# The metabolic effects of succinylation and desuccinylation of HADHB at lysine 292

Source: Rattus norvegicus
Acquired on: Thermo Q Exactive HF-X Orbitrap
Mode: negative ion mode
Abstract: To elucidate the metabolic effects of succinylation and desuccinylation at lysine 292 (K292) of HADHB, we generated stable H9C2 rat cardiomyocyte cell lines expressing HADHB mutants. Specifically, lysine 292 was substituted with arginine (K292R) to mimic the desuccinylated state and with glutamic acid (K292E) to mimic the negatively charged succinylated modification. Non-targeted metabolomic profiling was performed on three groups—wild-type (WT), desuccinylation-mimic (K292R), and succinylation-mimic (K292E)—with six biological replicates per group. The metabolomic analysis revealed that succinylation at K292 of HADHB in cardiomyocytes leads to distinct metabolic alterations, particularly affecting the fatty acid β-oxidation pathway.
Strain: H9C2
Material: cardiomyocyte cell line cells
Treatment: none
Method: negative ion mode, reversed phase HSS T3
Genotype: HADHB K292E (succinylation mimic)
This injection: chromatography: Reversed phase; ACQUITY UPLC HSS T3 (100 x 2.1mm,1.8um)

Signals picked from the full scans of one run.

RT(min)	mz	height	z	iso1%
3.33	193.0063	1.5e6	-	-
3.33	923.4919	8.3e5	-	-
3.33	900.9395	6.4e5	-	-
3.34	626.3184	5.8e5	-	-
3.35	185.0273	2.3e6	-	-
3.35	674.3484	1.3e6	1	39
3.35	277.0165	1.0e6	-	-
3.35	751.8252	9.6e5	-	-
3.35	780.4145	9.0e5	2	127
3.35	468.1446	8.7e5	-	-
3.36	172.0970	2.1e6	-	-
3.36	717.4116	1.4e6	2	81
3.36	525.2776	1.1e6	2	57
3.36	735.4003	8.6e5	-	-
3.36	253.2172	5.8e5	-	-
3.36	500.2335	5.6e5	-	-
3.36	493.2233	5.2e5	-	-
3.36	573.1169	4.5e5	-	-
3.38	731.4145	1.5e6	2	76
3.38	215.0917	7.2e5	-	-
3.38	162.8924	5.6e5	-	-
3.38	176.0916	5.2e5	-	-
3.38	339.0676	4.5e5	-	-
3.39	202.1071	2.1e6	-	-
3.39	379.0838	1.1e6	2	41
3.39	795.4391	7.9e5	-	-
3.39	494.2234	5.6e5	-	-
3.40	467.2057	3.0e6	1	27
3.40	391.5707	2.0e6	2	39
3.40	561.3128	9.3e5	-	-
3.41	240.1240	4.9e6	1	14
3.41	372.0872	4.1e6	-	-
3.41	431.2274	2.9e6	1	22
3.41	436.1194	1.6e6	-	-
3.41	153.0180	9.8e5	-	-
3.41	491.2494	7.2e5	-	-
3.41	332.0699	5.8e5	-	-
3.41	378.0953	5.1e5	-	-
3.41	272.0883	4.8e5	-	-
3.43	394.0695	1.9e6	-	-
3.43	321.0946	1.0e6	-	-
3.43	416.0520	8.9e5	-	-
3.43	310.0887	6.8e5	-	-
3.43	136.8616	6.7e5	-	-
3.43	252.1031	5.6e5	-	-
3.43	229.0537	4.7e5	-	-
3.43	537.2660	4.7e5	-	-
3.44	479.1938	9.9e5	-	-
3.44	418.1648	5.3e5	-	-
3.44	254.9586	4.4e5	-	-
3.45	205.0856	6.6e5	-	-
3.45	678.8448	6.6e5	2	102
3.45	567.2196	5.1e5	-	-
3.45	330.2032	4.5e5	-	-
3.46	462.1894	2.0e6	1	26
3.46	811.3793	1.3e6	1	50
3.46	435.2254	1.2e6	-	-
3.46	768.9066	7.2e5	-	-
3.46	516.1073	6.3e5	-	-
3.46	138.0548	5.3e5	-	-
3.48	364.1862	2.0e6	1	23
3.48	787.4213	1.1e6	2	75
3.48	390.1684	8.2e5	-	-
3.48	348.1921	7.3e5	-	-
3.48	527.2739	6.9e5	2	104
3.48	635.2985	6.7e5	-	-
3.48	387.0778	6.0e5	-	-
3.48	177.0911	5.1e5	-	-
3.49	385.1287	1.4e6	-	-
3.49	471.0607	1.2e6	-	-
3.49	245.0480	1.2e6	-	-
3.49	352.1039	1.2e6	-	-
3.49	179.0342	1.1e6	-	-
3.49	632.3268	7.4e5	-	-
3.49	241.0715	4.5e5	-	-
3.49	168.0452	4.4e5	-	-
3.50	797.4334	2.1e6	2	65
3.50	439.0736	1.8e6	1	21
3.50	301.0470	6.5e5	-	-
3.50	137.0707	6.3e5	-	-
3.50	307.1523	4.5e5	-	-
3.51	863.4670	1.3e6	2	150
3.51	288.1270	1.2e6	-	-
3.51	564.3017	8.3e5	-	-
3.51	310.1106	7.1e5	-	-
3.51	550.2369	5.5e5	-	-
3.51	980.0895	5.2e5	-	-
3.51	153.0545	5.1e5	-	-
3.53	199.0968	4.1e6	1	12
3.53	638.3180	2.5e6	2	60
3.53	979.7438	7.1e5	-	-
3.53	605.3390	4.9e5	-	-
3.53	586.2104	4.8e5	-	-
3.54	127.0750	2.6e6	-	-
3.54	508.1395	9.9e5	-	-
3.54	621.2341	7.3e5	-	-
3.54	164.0341	6.2e5	-	-
3.54	493.0412	4.7e5	-	-
3.55	373.0826	3.9e6	1	19
3.55	449.0773	2.1e6	1	29
3.55	273.1233	2.0e6	-	-
3.55	706.3906	2.0e6	2	70
3.55	329.0941	1.3e6	1	23
3.55	547.7924	8.1e5	-	-
3.55	455.0925	7.7e5	-	-
3.55	96.9624	7.6e5	-	-
3.55	76.7769	6.6e5	-	-
3.55	431.0407	5.3e5	-	-
3.55	151.0756	5.2e5	-	-
3.56	602.7973	2.9e6	2	75
3.56	179.0697	2.1e6	-	-
3.56	775.4270	1.2e6	2	95
3.56	409.0588	1.0e6	-	-
3.56	413.2753	9.6e5	-	-
3.56	206.0812	9.5e5	-	-
3.56	350.1848	9.3e5	-	-
3.56	255.0517	7.7e5	-	-
3.56	414.0778	6.0e5	-	-
3.56	437.2162	5.7e5	-	-
3.56	232.0722	4.2e5	-	-
3.58	314.2095	9.4e5	-	-
3.58	111.0803	9.3e5	-	-
3.58	357.1206	5.4e5	-	-
3.59	145.0861	2.6e6	-	-
3.59	441.0836	1.0e6	-	-
3.59	121.0381	4.8e5	-	-
3.59	632.8474	4.8e5	-	-
3.60	154.0913	3.6e6	1	13
3.60	585.7541	1.5e6	2	63
3.60	198.0815	1.4e6	1	20
3.60	878.4097	1.1e6	-	-
3.60	195.0639	1.0e6	-	-
3.60	504.2027	1.0e6	-	-
3.60	96.9761	7.5e5	-	-
3.60	245.1388	4.3e5	-	-
3.61	270.1168	8.9e5	-	-
3.61	642.2925	8.1e5	2	51
3.61	481.9756	4.3e5	-	-
3.63	165.0544	1.9e6	-	-
3.63	236.0917	1.8e6	-	-
3.63	181.0087	6.6e5	-	-
3.63	183.0652	6.3e5	-	-
3.63	299.0053	4.4e5	-	-
3.64	493.2665	7.0e5	-	-
3.64	653.3636	5.5e5	-	-
3.65	120.0445	2.5e6	-	-
3.65	639.3325	1.0e6	-	-
3.65	317.1171	9.3e5	-	-
3.65	558.1215	5.9e5	-	-
3.65	456.1419	5.0e5	-	-
3.65	804.9396	4.4e5	-	-
3.66	135.0442	4.5e6	1	11
3.66	434.1599	4.0e6	1	23
3.66	744.8464	1.0e6	2	64
3.66	225.0073	8.6e5	-	-
3.66	292.0951	5.9e5	-	-
3.66	210.9287	5.6e5	-	-
3.68	360.1577	5.5e5	-	-
3.68	153.0294	5.4e5	-	-
3.68	181.0858	4.3e5	-	-
3.69	241.1060	1.3e6	-	-
3.69	681.8746	7.2e5	2	104
3.69	639.8351	6.2e5	-	-
3.69	925.9504	4.8e5	-	-
3.70	136.0156	2.2e6	-	-
3.70	294.4797	7.1e5	-	-
3.70	119.0490	4.8e5	-	-
3.71	136.0394	7.9e5	-	-
3.73	445.6739	2.9e6	2	44
3.73	510.3287	1.4e6	-	-
3.73	892.3506	1.4e6	1	49
3.73	792.9047	1.3e6	2	81
3.73	621.8247	7.5e5	2	76
3.73	119.0381	5.4e5	-	-
3.74	187.0063	2.1e6	-	-
3.74	500.1133	8.1e5	-	-
3.74	197.1174	8.1e5	-	-
3.74	207.0110	7.0e5	-	-
3.74	558.9008	5.0e5	-	-
3.75	476.1681	1.0e6	-	-
3.75	121.0383	4.7e5	-	-
3.77	134.8641	1.5e6	-	-
3.77	631.2685	1.1e6	2	49
3.77	627.3307	1.0e6	2	55
3.77	129.0909	8.7e5	-	-
3.77	438.1340	7.9e5	-	-
3.77	417.3215	4.4e5	-	-
3.78	202.0902	2.0e6	1	18
3.78	513.1554	1.3e6	1	26
3.78	143.9902	4.4e5	-	-
3.79	93.0332	3.0e6	-	-
3.79	653.2292	5.0e5	-	-
3.80	228.0690	1.3e6	-	-
3.80	146.0238	7.4e5	-	-
3.80	255.0092	7.3e5	-	-
3.82	177.0549	1.7e6	-	-
3.82	627.8269	7.9e5	2	45
3.82	645.3270	6.3e5	-	-
3.82	480.1467	6.2e5	-	-
3.82	367.1713	5.9e5	-	-
